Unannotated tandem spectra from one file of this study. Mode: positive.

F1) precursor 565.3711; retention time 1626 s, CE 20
BEGIN PEAKS
565.3722 : 1.00
496.8337 : 0.01
495.8331 : 0.03
477.8225 : 0.01
340.2533 : 0.01
339.2504 : 0.01
311.2936 : 0.03
284.1908 : 0.01
283.1875 : 0.01
184.0723 : 0.02
133.0846 : 0.01
104.1058 : 0.05
89.0584 : 0.01
END PEAKS

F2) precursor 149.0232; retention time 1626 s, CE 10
BEGIN PEAKS
149.0233 : 1.00
121.0284 : 0.01
END PEAKS

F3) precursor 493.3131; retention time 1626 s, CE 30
BEGIN PEAKS
493.3136 : 1.00
236.2369 : 0.02
211.1303 : 0.02
184.0733 : 0.04
166.0940 : 0.01
165.0910 : 0.02
133.0858 : 0.03
122.0680 : 0.04
121.0647 : 0.09
104.1069 : 0.03
93.0696 : 0.02
90.0629 : 0.02
89.0596 : 0.08
86.0961 : 0.02
END PEAKS

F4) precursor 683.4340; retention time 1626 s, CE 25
BEGIN PEAKS
683.5254 : 0.07
683.4722 : 1.00
END PEAKS

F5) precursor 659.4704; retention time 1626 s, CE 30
BEGIN PEAKS
659.4702 : 1.00
228.2027 : 0.02
227.1995 : 0.07
184.0721 : 0.11
133.0846 : 0.04
89.0583 : 0.06
87.0427 : 0.01
86.0949 : 0.01
END PEAKS

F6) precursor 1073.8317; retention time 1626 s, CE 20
BEGIN PEAKS
814.5827 : 0.08
814.0797 : 0.06
724.0521 : 0.08
723.5505 : 0.30
723.0498 : 0.76
722.5479 : 0.61
693.5146 : 0.05
693.0120 : 0.07
520.5089 : 0.13
462.7978 : 0.12
198.0890 : 0.85
184.0733 : 0.53
104.1071 : 1.00
86.0965 : 0.50
END PEAKS

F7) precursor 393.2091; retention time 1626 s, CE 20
BEGIN PEAKS
393.2093 : 1.00
329.1767 : 0.01
184.0731 : 0.01
167.0335 : 0.01
150.0263 : 0.01
149.0231 : 0.01
89.0593 : 0.01
86.0596 : 0.01
71.0852 : 0.01
57.0695 : 0.01
END PEAKS

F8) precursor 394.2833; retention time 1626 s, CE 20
BEGIN PEAKS
394.2832 : 0.23
373.7627 : 0.03
373.2609 : 0.07
372.7681 : 0.02
366.2637 : 0.04
348.2532 : 0.02
313.2737 : 0.05
278.1751 : 0.08
222.1489 : 0.02
204.1382 : 0.03
194.1540 : 0.02
185.0768 : 0.05
184.0734 : 1.00
95.0856 : 0.01
END PEAKS

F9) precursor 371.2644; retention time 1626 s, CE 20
BEGIN PEAKS
371.2645 : 0.56
362.7609 : 0.09
362.2592 : 0.19
350.2404 : 0.03
312.2980 : 0.23
311.2944 : 1.00
264.2688 : 0.04
227.1279 : 0.04
184.0733 : 0.18
133.0860 : 0.09
89.0596 : 0.07
72.0807 : 0.02
END PEAKS

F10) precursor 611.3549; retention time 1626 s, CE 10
BEGIN PEAKS
611.3553 : 1.00
485.3468 : 0.03
356.0706 : 0.01
355.0691 : 0.02
END PEAKS

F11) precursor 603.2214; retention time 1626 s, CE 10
BEGIN PEAKS
603.2212 : 1.00
559.2322 : 0.04
376.1266 : 0.05
353.1106 : 0.04
336.1033 : 0.03
335.1000 : 0.52
332.1360 : 0.08
319.1051 : 0.02
317.0899 : 0.05
309.1209 : 0.13
307.1047 : 0.02
299.1393 : 0.02
292.1134 : 0.03
291.1102 : 0.58
END PEAKS

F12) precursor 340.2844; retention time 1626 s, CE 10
BEGIN PEAKS
340.3570 : 0.06
340.2845 : 1.00
340.1965 : 0.01
339.3437 : 0.01
339.2893 : 0.17
339.2512 : 0.01
END PEAKS

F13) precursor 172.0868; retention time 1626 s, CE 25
BEGIN PEAKS
172.0870 : 1.00
157.0636 : 0.01
154.0862 : 0.01
145.0760 : 0.01
130.0499 : 0.01
126.1278 : 0.01
126.0913 : 0.03
84.0444 : 0.01
73.0284 : 0.01
72.0443 : 0.01
70.0651 : 0.01
57.0699 : 0.02
END PEAKS

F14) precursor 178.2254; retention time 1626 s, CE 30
BEGIN PEAKS
155.9747 : 0.28
150.9956 : 0.13
145.9903 : 0.46
137.0820 : 1.00
132.9586 : 0.51
127.9797 : 0.60
119.0853 : 0.46
114.9713 : 0.39
114.9479 : 0.13
109.9691 : 0.22
96.9372 : 0.11
95.0601 : 0.66
68.0491 : 0.19
55.9340 : 0.25
END PEAKS

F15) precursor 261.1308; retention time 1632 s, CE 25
BEGIN PEAKS
261.2205 : 0.01
261.1308 : 1.00
260.0931 : 0.01
END PEAKS

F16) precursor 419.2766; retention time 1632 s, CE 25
BEGIN PEAKS
419.2770 : 1.00
337.2049 : 0.01
319.1943 : 0.01
END PEAKS

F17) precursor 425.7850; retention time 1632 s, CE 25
BEGIN PEAKS
386.2365 : 0.09
385.2781 : 0.02
384.7739 : 0.04
384.2723 : 0.09
363.2203 : 0.07
346.2131 : 0.20
345.2097 : 1.00
343.1941 : 0.04
341.2354 : 0.03
240.1516 : 0.04
239.1482 : 0.05
184.0725 : 0.02
133.0849 : 0.02
86.0952 : 0.05
END PEAKS

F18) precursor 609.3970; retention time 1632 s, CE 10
BEGIN PEAKS
609.3990 : 1.00
355.0695 : 0.01
END PEAKS

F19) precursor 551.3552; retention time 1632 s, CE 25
BEGIN PEAKS
551.3552 : 1.00
184.0725 : 0.01
END PEAKS

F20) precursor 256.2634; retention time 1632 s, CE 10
BEGIN PEAKS
256.2635 : 1.00
239.1492 : 0.01
END PEAKS

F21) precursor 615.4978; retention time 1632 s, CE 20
BEGIN PEAKS
615.4941 : 1.00
597.4870 : 0.04
523.4504 : 0.01
415.2536 : 0.01
335.2582 : 0.01
277.2165 : 0.01
264.2688 : 0.02
228.2040 : 0.01
227.2006 : 0.03
184.0734 : 0.02
177.1121 : 0.01
133.0861 : 0.02
104.1071 : 0.01
89.0600 : 0.01
END PEAKS

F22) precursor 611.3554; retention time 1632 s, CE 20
BEGIN PEAKS
611.3554 : 1.00
359.2059 : 0.02
357.0669 : 0.03
356.0697 : 0.09
355.0692 : 0.07
311.2935 : 0.06
300.0616 : 0.01
299.0608 : 0.02
240.0943 : 0.01
239.0940 : 0.02
133.0846 : 0.03
89.0582 : 0.02
85.0997 : 0.01
71.0840 : 0.01
END PEAKS

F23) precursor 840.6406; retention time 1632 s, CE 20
BEGIN PEAKS
840.6470 : 0.03
299.2579 : 0.02
271.2267 : 0.02
256.2352 : 0.05
255.2319 : 0.74
243.1954 : 0.02
228.2039 : 0.05
227.2006 : 0.88
200.1727 : 0.04
199.1693 : 0.76
186.0777 : 0.02
185.0769 : 0.08
184.0734 : 1.00
86.0965 : 0.03
END PEAKS

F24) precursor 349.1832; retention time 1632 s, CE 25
BEGIN PEAKS
171.1246 : 1.00
143.0920 : 0.25
133.1073 : 0.13
END PEAKS

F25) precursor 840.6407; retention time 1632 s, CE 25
BEGIN PEAKS
271.2259 : 0.02
256.2341 : 0.06
255.2308 : 0.47
228.2029 : 0.09
227.1995 : 1.00
200.1716 : 0.05
199.1682 : 0.48
186.0766 : 0.04
185.0757 : 0.10
184.0722 : 0.99
146.9805 : 0.02
133.0847 : 0.03
89.0584 : 0.03
86.0951 : 0.04
END PEAKS

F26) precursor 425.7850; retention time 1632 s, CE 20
BEGIN PEAKS
425.7848 : 0.04
387.2400 : 0.02
386.2365 : 0.10
364.2242 : 0.02
363.2203 : 0.09
347.2168 : 0.01
346.2133 : 0.19
345.2098 : 1.00
344.1973 : 0.02
343.1942 : 0.05
341.2356 : 0.03
240.1518 : 0.04
239.1486 : 0.05
184.0728 : 0.01
END PEAKS

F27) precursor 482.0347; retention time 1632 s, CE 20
BEGIN PEAKS
463.2993 : 0.05
462.7979 : 0.11
392.2795 : 0.05
391.7776 : 0.10
380.2696 : 0.03
372.2671 : 0.09
371.7660 : 0.42
371.2644 : 1.00
362.2587 : 0.05
283.1752 : 0.04
264.2687 : 0.08
185.0769 : 0.04
184.0734 : 0.75
104.1070 : 0.02
END PEAKS

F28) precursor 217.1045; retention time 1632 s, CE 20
BEGIN PEAKS
217.1046 : 1.00
216.0848 : 0.01
END PEAKS

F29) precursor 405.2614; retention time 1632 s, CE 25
BEGIN PEAKS
405.2612 : 1.00
381.8010 : 0.01
360.2213 : 0.03
337.2052 : 0.09
320.1982 : 0.02
319.1946 : 0.12
166.0945 : 0.02
165.0911 : 0.03
134.0893 : 0.02
133.0861 : 0.04
122.0682 : 0.03
121.0649 : 0.05
90.0632 : 0.01
89.0598 : 0.06
END PEAKS

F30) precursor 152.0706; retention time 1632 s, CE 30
BEGIN PEAKS
152.0705 : 0.23
138.9800 : 0.06
133.9746 : 0.21
123.0327 : 0.07
116.9720 : 0.09
115.9641 : 0.17
111.0442 : 0.10
110.0601 : 1.00
98.0074 : 0.10
97.0096 : 0.55
89.0020 : 0.12
88.0043 : 0.63
67.0542 : 0.04
65.0387 : 0.09
END PEAKS

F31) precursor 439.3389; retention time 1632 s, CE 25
BEGIN PEAKS
439.3392 : 1.00
419.8136 : 0.01
419.3116 : 0.02
383.1404 : 0.01
372.2291 : 0.01
371.2256 : 0.02
371.1868 : 0.01
239.1489 : 0.01
184.0732 : 0.01
133.0859 : 0.01
89.0598 : 0.01
86.0602 : 0.01
57.0701 : 0.01
END PEAKS

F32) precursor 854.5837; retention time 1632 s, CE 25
BEGIN PEAKS
291.2423 : 0.51
273.2309 : 0.07
247.1973 : 0.07
177.1167 : 0.26
175.1010 : 0.11
165.0952 : 0.13
149.0996 : 0.08
147.0838 : 0.12
131.0731 : 0.19
121.0673 : 0.12
89.0576 : 1.00
87.0455 : 0.15
85.1009 : 0.16
57.0705 : 0.14
END PEAKS

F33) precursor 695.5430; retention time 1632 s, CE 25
BEGIN PEAKS
695.5427 : 1.00
513.3903 : 0.02
491.4069 : 0.01
379.2816 : 0.04
369.3513 : 0.01
340.2539 : 0.01
339.2505 : 0.10
185.0770 : 0.01
184.0736 : 0.13
146.9821 : 0.05
133.0859 : 0.02
89.0599 : 0.02
86.0966 : 0.01
END PEAKS

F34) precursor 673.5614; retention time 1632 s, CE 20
BEGIN PEAKS
530.3777 : 0.03
529.3726 : 0.04
403.2328 : 0.03
358.3028 : 0.03
357.2998 : 0.27
340.2928 : 0.09
339.2893 : 0.88
321.2787 : 0.11
299.2581 : 0.04
263.2369 : 0.04
184.0734 : 1.00
177.1121 : 0.03
133.0860 : 0.07
89.0599 : 0.04
END PEAKS

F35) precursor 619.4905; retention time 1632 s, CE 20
BEGIN PEAKS
601.6124 : 0.03
600.6068 : 0.08
354.3731 : 0.03
340.2541 : 0.06
339.2502 : 0.71
282.2786 : 0.14
278.2840 : 0.07
265.2717 : 0.17
264.2682 : 1.00
252.2681 : 0.08
251.2562 : 0.04
250.2527 : 0.16
184.0731 : 0.29
104.1064 : 0.03
END PEAKS

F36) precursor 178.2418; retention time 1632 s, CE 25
BEGIN PEAKS
161.0822 : 0.05
137.9641 : 0.03
137.0822 : 1.00
136.0870 : 0.08
127.9798 : 0.07
120.0557 : 0.06
114.9713 : 0.03
110.0713 : 0.07
109.9692 : 0.05
97.0395 : 0.03
96.0556 : 0.04
95.0604 : 0.29
69.0446 : 0.03
68.0495 : 0.06
END PEAKS

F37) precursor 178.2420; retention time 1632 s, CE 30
BEGIN PEAKS
161.0821 : 0.06
150.0660 : 0.04
137.0822 : 1.00
136.0869 : 0.11
127.9798 : 0.10
120.0556 : 0.12
114.9712 : 0.04
114.9480 : 0.05
110.0713 : 0.13
109.9692 : 0.06
96.0556 : 0.07
95.0604 : 0.60
69.0447 : 0.07
68.0495 : 0.18
END PEAKS

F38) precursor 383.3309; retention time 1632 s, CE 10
BEGIN PEAKS
383.3309 : 1.00
360.0289 : 0.01
343.1946 : 0.02
262.2529 : 0.01
184.0734 : 0.05
121.0649 : 0.01
END PEAKS

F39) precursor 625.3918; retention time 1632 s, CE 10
BEGIN PEAKS
625.3918 : 1.00
339.2895 : 0.10
177.1116 : 0.02
165.0904 : 0.02
133.0854 : 0.03
89.0592 : 0.03
END PEAKS

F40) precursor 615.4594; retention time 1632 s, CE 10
BEGIN PEAKS
615.4574 : 1.00
265.2713 : 0.03
264.2683 : 0.14
184.0727 : 0.02
104.1063 : 0.02
END PEAKS

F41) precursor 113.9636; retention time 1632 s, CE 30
BEGIN PEAKS
113.9637 : 0.17
96.0808 : 0.32
90.9477 : 0.83
90.0008 : 0.22
83.0604 : 0.46
72.9372 : 0.75
72.0808 : 1.00
71.0604 : 0.17
71.0290 : 0.29
70.0652 : 0.64
68.0495 : 0.52
56.0495 : 0.20
55.0543 : 0.38
54.0339 : 0.20
END PEAKS

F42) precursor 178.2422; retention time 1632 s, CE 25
BEGIN PEAKS
162.1025 : 0.04
161.0822 : 0.07
138.1025 : 0.06
137.1072 : 0.04
137.0822 : 1.00
136.0870 : 0.17
127.9798 : 0.08
120.0556 : 0.06
114.9715 : 0.04
110.0713 : 0.10
109.9692 : 0.05
96.0556 : 0.05
95.0605 : 0.32
68.0495 : 0.07
END PEAKS

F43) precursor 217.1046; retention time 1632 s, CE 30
BEGIN PEAKS
217.1047 : 1.00
174.1276 : 0.01
172.9554 : 0.01
157.1010 : 0.01
153.9367 : 0.01
114.9712 : 0.01
92.9493 : 0.01
80.9474 : 0.01
END PEAKS

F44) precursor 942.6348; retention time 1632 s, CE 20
BEGIN PEAKS
942.6388 : 0.12
335.2549 : 0.11
291.2285 : 0.36
247.2021 : 0.11
221.1347 : 0.11
184.0695 : 0.21
177.1083 : 0.48
175.0926 : 0.22
133.0819 : 1.00
131.0662 : 0.24
89.0555 : 0.78
87.0398 : 0.40
85.0969 : 0.10
71.0812 : 0.13
END PEAKS

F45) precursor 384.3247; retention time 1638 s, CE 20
BEGIN PEAKS
372.2811 : 0.02
340.3574 : 0.04
264.2688 : 0.10
263.2563 : 0.07
262.2528 : 0.42
236.2371 : 0.03
185.0768 : 0.04
184.0733 : 1.00
95.0856 : 0.02
86.0964 : 0.02
83.0855 : 0.01
71.0855 : 0.01
69.0699 : 0.02
57.0699 : 0.02
END PEAKS

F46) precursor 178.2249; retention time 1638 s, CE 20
BEGIN PEAKS
155.9746 : 0.46
150.9956 : 0.05
145.9902 : 0.18
137.9873 : 0.06
137.0820 : 1.00
136.0747 : 0.03
132.9585 : 0.05
127.9796 : 0.21
119.0854 : 0.14
114.9713 : 0.18
112.9665 : 0.04
109.9690 : 0.07
97.0392 : 0.04
95.0601 : 0.12
END PEAKS

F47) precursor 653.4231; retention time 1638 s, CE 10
BEGIN PEAKS
653.6046 : 0.25
653.5420 : 0.26
653.4265 : 0.74
652.6009 : 0.39
652.5374 : 1.00
END PEAKS

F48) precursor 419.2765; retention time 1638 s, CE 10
BEGIN PEAKS
419.2771 : 1.00
399.7695 : 0.01
END PEAKS

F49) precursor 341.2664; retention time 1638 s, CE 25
BEGIN PEAKS
341.2663 : 1.00
301.1422 : 0.01
301.0754 : 0.02
300.1439 : 0.01
283.2633 : 0.02
276.8749 : 0.01
152.9470 : 0.01
133.0860 : 0.01
103.0391 : 0.02
91.0575 : 0.01
90.9768 : 0.01
89.0598 : 0.02
87.0442 : 0.02
80.9479 : 0.01
END PEAKS

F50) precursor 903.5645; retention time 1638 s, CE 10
BEGIN PEAKS
903.5641 : 1.00
834.5953 : 0.01
184.0698 : 0.03
END PEAKS

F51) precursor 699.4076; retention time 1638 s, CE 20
BEGIN PEAKS
699.4065 : 1.00
364.2601 : 0.01
337.2725 : 0.02
335.2571 : 0.01
312.2969 : 0.02
311.2934 : 0.08
291.2306 : 0.01
283.2617 : 0.01
184.0719 : 0.41
177.1107 : 0.02
133.0845 : 0.04
89.0582 : 0.03
87.0422 : 0.01
71.0836 : 0.01
END PEAKS

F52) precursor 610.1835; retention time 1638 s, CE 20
BEGIN PEAKS
610.1842 : 0.12
415.0365 : 0.06
373.0805 : 0.08
371.1012 : 0.05
356.0704 : 0.16
355.0698 : 1.00
305.2839 : 0.04
299.0617 : 0.15
239.0949 : 0.23
167.0555 : 0.03
109.1013 : 0.03
95.0856 : 0.06
81.0701 : 0.05
69.0337 : 0.03
END PEAKS

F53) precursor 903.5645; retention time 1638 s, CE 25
BEGIN PEAKS
903.5642 : 1.00
834.5959 : 0.02
652.5341 : 0.02
651.5302 : 0.03
229.2033 : 0.02
228.2004 : 0.07
227.1971 : 0.12
201.1715 : 0.02
200.1690 : 0.07
199.1656 : 0.12
185.0730 : 0.02
184.0696 : 0.33
146.9778 : 0.03
86.0923 : 0.04
END PEAKS

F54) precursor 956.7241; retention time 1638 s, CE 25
BEGIN PEAKS
310.2820 : 0.01
309.2788 : 0.02
299.2577 : 0.01
271.2266 : 0.02
256.2350 : 0.07
255.2318 : 0.99
228.2037 : 0.06
227.2005 : 1.00
184.0732 : 0.02
172.1412 : 0.01
171.1378 : 0.04
133.0858 : 0.01
89.0596 : 0.02
END PEAKS

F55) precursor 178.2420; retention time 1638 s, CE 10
BEGIN PEAKS
161.0821 : 0.05
155.9747 : 0.27
138.1024 : 0.05
138.0661 : 0.04
137.9874 : 0.07
137.9641 : 0.19
137.0822 : 1.00
136.0869 : 0.10
113.9637 : 0.11
110.0712 : 0.03
END PEAKS

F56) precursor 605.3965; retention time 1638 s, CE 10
BEGIN PEAKS
605.3950 : 1.00
549.8354 : 0.02
549.3337 : 0.04
504.3453 : 0.01
479.3325 : 0.01
478.3288 : 0.08
410.7616 : 0.02
410.2567 : 0.01
264.2684 : 0.01
184.0734 : 0.01
END PEAKS

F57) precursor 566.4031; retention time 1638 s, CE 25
BEGIN PEAKS
566.4034 : 0.06
510.8423 : 0.04
510.3403 : 0.07
454.7795 : 0.06
454.2779 : 0.12
392.2795 : 0.03
391.7778 : 0.08
372.2677 : 0.06
371.7662 : 0.38
371.2645 : 1.00
362.2594 : 0.08
184.0735 : 0.06
104.1073 : 0.17
71.0859 : 0.03
END PEAKS

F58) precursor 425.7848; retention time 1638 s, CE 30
BEGIN PEAKS
386.2365 : 0.08
384.7743 : 0.04
384.2719 : 0.07
363.2203 : 0.07
346.2130 : 0.18
345.2096 : 1.00
344.1970 : 0.03
343.1940 : 0.07
341.2353 : 0.04
239.1481 : 0.03
184.0721 : 0.03
133.0845 : 0.04
89.0582 : 0.04
86.0949 : 0.15
END PEAKS

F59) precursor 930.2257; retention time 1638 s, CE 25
BEGIN PEAKS
930.2261 : 1.00
911.6669 : 0.06
794.5737 : 0.07
735.4955 : 0.07
516.3653 : 0.06
228.2041 : 0.39
227.2007 : 0.85
206.0554 : 0.48
184.0735 : 0.14
146.9819 : 0.20
133.0861 : 0.09
104.1072 : 0.08
89.0598 : 0.10
86.0966 : 0.22
END PEAKS

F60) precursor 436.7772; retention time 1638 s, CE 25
BEGIN PEAKS
408.2205 : 0.02
369.2106 : 0.03
368.1975 : 0.20
367.1941 : 1.00
341.2358 : 0.02
295.1424 : 0.01
184.0722 : 0.02
86.0950 : 0.04
END PEAKS

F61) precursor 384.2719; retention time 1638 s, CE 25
BEGIN PEAKS
384.2723 : 1.00
375.7687 : 0.20
375.2671 : 0.52
361.0259 : 0.17
344.1981 : 0.06
343.1943 : 0.43
328.0811 : 0.18
327.0781 : 0.05
262.2523 : 0.07
227.1268 : 0.05
184.0724 : 0.13
133.0849 : 0.09
103.0378 : 0.10
89.0585 : 0.09
END PEAKS

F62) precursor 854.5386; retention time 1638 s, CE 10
BEGIN PEAKS
854.5368 : 0.24
666.4342 : 0.01
650.4391 : 0.02
621.4367 : 0.02
537.3425 : 0.05
366.2039 : 0.01
341.1232 : 0.03
310.1778 : 0.02
222.0889 : 0.05
185.0766 : 0.02
184.0732 : 1.00
59.0729 : 0.04
58.0651 : 0.04
END PEAKS

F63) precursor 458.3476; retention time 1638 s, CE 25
BEGIN PEAKS
441.3406 : 0.24
316.1957 : 0.37
316.1716 : 0.38
291.2424 : 0.59
291.2212 : 0.61
247.2138 : 0.26
247.1974 : 0.25
209.1234 : 0.80
177.1169 : 0.35
165.0862 : 0.28
121.0674 : 1.00
85.1026 : 0.39
71.0866 : 0.63
57.0707 : 0.32
END PEAKS

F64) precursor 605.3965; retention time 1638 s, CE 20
BEGIN PEAKS
595.2570 : 0.26
549.3336 : 0.21
493.2708 : 0.28
410.2572 : 0.41
363.2002 : 0.27
354.1947 : 0.28
307.1378 : 0.19
298.1325 : 0.15
264.2686 : 0.71
184.0735 : 0.37
167.0341 : 0.24
149.0235 : 0.41
71.0858 : 1.00
57.0701 : 0.77
END PEAKS

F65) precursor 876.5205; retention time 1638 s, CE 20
BEGIN PEAKS
629.3424 : 0.05
613.3479 : 0.04
505.3499 : 0.23
500.3107 : 0.07
489.3550 : 0.15
388.1857 : 0.16
376.1129 : 0.06
363.1046 : 0.06
329.1123 : 0.04
304.0918 : 0.14
185.0766 : 0.04
184.0731 : 1.00
146.9815 : 0.19
86.0963 : 0.29
END PEAKS

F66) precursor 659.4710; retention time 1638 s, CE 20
BEGIN PEAKS
659.4702 : 1.00
228.2038 : 0.01
227.2006 : 0.03
185.0767 : 0.01
184.0733 : 0.21
177.1119 : 0.01
133.0860 : 0.02
89.0598 : 0.03
END PEAKS

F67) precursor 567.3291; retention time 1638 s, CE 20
BEGIN PEAKS
567.3309 : 1.00
315.1802 : 0.02
312.2976 : 0.02
311.2940 : 0.10
133.0854 : 0.03
104.1068 : 0.11
89.0594 : 0.02
END PEAKS

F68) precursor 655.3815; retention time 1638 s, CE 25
BEGIN PEAKS
655.3809 : 1.00
312.2971 : 0.02
311.2937 : 0.09
184.0722 : 0.04
177.1109 : 0.01
133.0848 : 0.03
95.0840 : 0.01
89.0584 : 0.03
85.0997 : 0.01
81.0683 : 0.01
71.0842 : 0.01
57.0684 : 0.01
END PEAKS

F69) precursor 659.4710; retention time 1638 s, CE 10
BEGIN PEAKS
659.4697 : 1.00
184.0731 : 0.03
END PEAKS

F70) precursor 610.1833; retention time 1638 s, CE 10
BEGIN PEAKS
610.1836 : 1.00
593.1588 : 0.01
577.1271 : 0.01
373.0808 : 0.01
356.0709 : 0.02
355.0697 : 0.11
305.2840 : 0.02
299.0622 : 0.01
285.2217 : 0.01
239.0952 : 0.01
109.1012 : 0.01
95.0854 : 0.01
END PEAKS

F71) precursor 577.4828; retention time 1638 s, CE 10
BEGIN PEAKS
265.2525 : 1.00
239.2371 : 0.56
END PEAKS

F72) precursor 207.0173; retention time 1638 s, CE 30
BEGIN PEAKS
184.0734 : 0.02
156.9906 : 0.06
142.9748 : 0.01
139.9879 : 0.01
138.9800 : 0.02
133.9746 : 0.08
122.0713 : 0.04
116.9718 : 0.07
115.9641 : 1.00
102.9563 : 0.02
98.9613 : 0.03
97.9535 : 0.02
86.0964 : 0.01
84.9457 : 0.01
END PEAKS

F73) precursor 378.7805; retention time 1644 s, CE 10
BEGIN PEAKS
378.7804 : 1.00
355.1928 : 0.01
351.2509 : 0.02
350.7491 : 0.06
344.2428 : 0.04
343.7413 : 0.11
337.1830 : 0.02
336.7334 : 0.01
317.2476 : 0.01
184.0733 : 0.16
123.1169 : 0.01
109.1013 : 0.01
95.0856 : 0.02
81.0700 : 0.01
END PEAKS

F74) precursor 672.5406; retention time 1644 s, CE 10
BEGIN PEAKS
672.5385 : 1.00
656.5167 : 0.01
655.5135 : 0.09
530.3759 : 0.01
529.3725 : 0.07
459.2787 : 0.03
184.0711 : 0.01
133.0833 : 0.01
END PEAKS

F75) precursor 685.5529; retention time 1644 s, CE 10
BEGIN PEAKS
685.5526 : 1.00
685.4493 : 0.06
685.4418 : 0.01
684.4377 : 0.02
END PEAKS

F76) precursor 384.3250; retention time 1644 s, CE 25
BEGIN PEAKS
343.1943 : 0.14
340.3574 : 0.03
264.2690 : 0.07
263.2564 : 0.07
262.2529 : 0.46
185.0769 : 0.04
184.0734 : 1.00
97.0649 : 0.02
95.0856 : 0.02
86.0965 : 0.03
83.0856 : 0.02
81.0700 : 0.02
69.0700 : 0.02
57.0700 : 0.02
END PEAKS

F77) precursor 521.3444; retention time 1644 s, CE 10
BEGIN PEAKS
521.3448 : 1.00
503.4097 : 0.01
184.0719 : 0.01
END PEAKS

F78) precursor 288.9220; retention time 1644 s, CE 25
BEGIN PEAKS
242.9067 : 0.03
237.9084 : 0.03
224.8971 : 0.01
220.9346 : 0.08
90.9768 : 1.00
85.1013 : 0.01
71.0856 : 0.03
57.0701 : 0.02
END PEAKS

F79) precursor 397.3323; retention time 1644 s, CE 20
BEGIN PEAKS
271.1540 : 0.02
264.2688 : 0.08
263.2563 : 0.06
262.2528 : 0.40
185.0768 : 0.04
184.0733 : 1.00
97.1012 : 0.02
95.0856 : 0.01
86.0964 : 0.01
85.1012 : 0.01
83.0856 : 0.02
71.0856 : 0.02
69.0699 : 0.03
57.0699 : 0.02
END PEAKS

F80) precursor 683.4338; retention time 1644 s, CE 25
BEGIN PEAKS
683.4336 : 1.00
184.0725 : 0.01
END PEAKS

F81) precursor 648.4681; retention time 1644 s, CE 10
BEGIN PEAKS
648.4650 : 1.00
632.4439 : 0.01
631.4424 : 0.11
630.6171 : 0.05
184.0727 : 0.04
133.0851 : 0.01
END PEAKS

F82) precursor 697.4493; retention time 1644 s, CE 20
BEGIN PEAKS
697.4525 : 1.00
638.4513 : 0.03
573.4814 : 0.01
572.4734 : 0.01
311.2930 : 0.07
283.2617 : 0.05
184.0716 : 0.06
177.1105 : 0.01
146.9800 : 0.04
133.0840 : 0.03
89.0577 : 0.02
86.0944 : 0.01
END PEAKS

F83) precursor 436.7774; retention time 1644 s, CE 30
BEGIN PEAKS
408.2208 : 0.02
369.2083 : 0.01
368.1974 : 0.20
367.1940 : 1.00
341.2358 : 0.03
295.1427 : 0.01
184.0723 : 0.05
181.0249 : 0.01
163.0144 : 0.03
124.9986 : 0.02
86.0951 : 0.14
END PEAKS

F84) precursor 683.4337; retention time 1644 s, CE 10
BEGIN PEAKS
683.4336 : 1.00
END PEAKS

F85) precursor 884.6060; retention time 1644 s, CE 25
BEGIN PEAKS
884.6061 : 1.00
283.0167 : 0.05
277.2139 : 0.02
227.1981 : 0.44
185.0743 : 0.02
184.0708 : 0.27
177.1096 : 0.02
133.0832 : 0.06
104.1042 : 0.02
89.0569 : 0.08
87.0412 : 0.03
86.0936 : 0.03
73.0256 : 0.02
71.0827 : 0.02
END PEAKS

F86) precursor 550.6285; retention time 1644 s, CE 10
BEGIN PEAKS
550.6286 : 1.00
550.3287 : 0.02
END PEAKS

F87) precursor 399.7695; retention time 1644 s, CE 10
BEGIN PEAKS
399.7695 : 1.00
379.7718 : 0.01
363.2400 : 0.01
362.2366 : 0.08
359.1669 : 0.03
357.2312 : 0.01
340.2239 : 0.05
339.2206 : 0.30
322.2134 : 0.05
321.2099 : 0.32
319.1944 : 0.01
313.2050 : 0.02
295.1943 : 0.01
184.0734 : 0.03
END PEAKS

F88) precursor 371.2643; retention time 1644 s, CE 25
BEGIN PEAKS
371.2643 : 0.33
362.7607 : 0.31
362.2590 : 0.81
312.2977 : 0.28
311.2944 : 1.00
264.2686 : 0.17
240.0310 : 0.09
184.0734 : 0.22
148.1202 : 0.08
147.1169 : 0.10
135.1169 : 0.09
109.1014 : 0.09
95.0857 : 0.09
72.0810 : 0.12
END PEAKS

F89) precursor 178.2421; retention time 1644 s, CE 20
BEGIN PEAKS
161.0822 : 0.05
155.9747 : 0.05
138.1025 : 0.03
137.9641 : 0.04
137.0822 : 1.00
136.0869 : 0.09
127.9798 : 0.05
120.0555 : 0.03
114.9712 : 0.03
113.9636 : 0.02
110.0713 : 0.05
109.9692 : 0.03
96.0555 : 0.03
95.0604 : 0.14
END PEAKS

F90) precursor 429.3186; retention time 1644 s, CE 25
BEGIN PEAKS
411.3432 : 0.67
411.3084 : 0.65
371.1783 : 1.00
371.1479 : 0.94
271.1631 : 0.60
271.1444 : 0.60
165.0952 : 0.46
133.0888 : 0.45
121.0674 : 0.36
89.0613 : 0.67
87.0456 : 0.48
80.9492 : 0.80
71.0866 : 0.38
57.0707 : 0.39
END PEAKS

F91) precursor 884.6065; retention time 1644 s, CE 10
BEGIN PEAKS
884.6027 : 1.00
227.1965 : 0.01
184.0693 : 0.01
END PEAKS

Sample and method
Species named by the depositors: Homo sapiens
Title: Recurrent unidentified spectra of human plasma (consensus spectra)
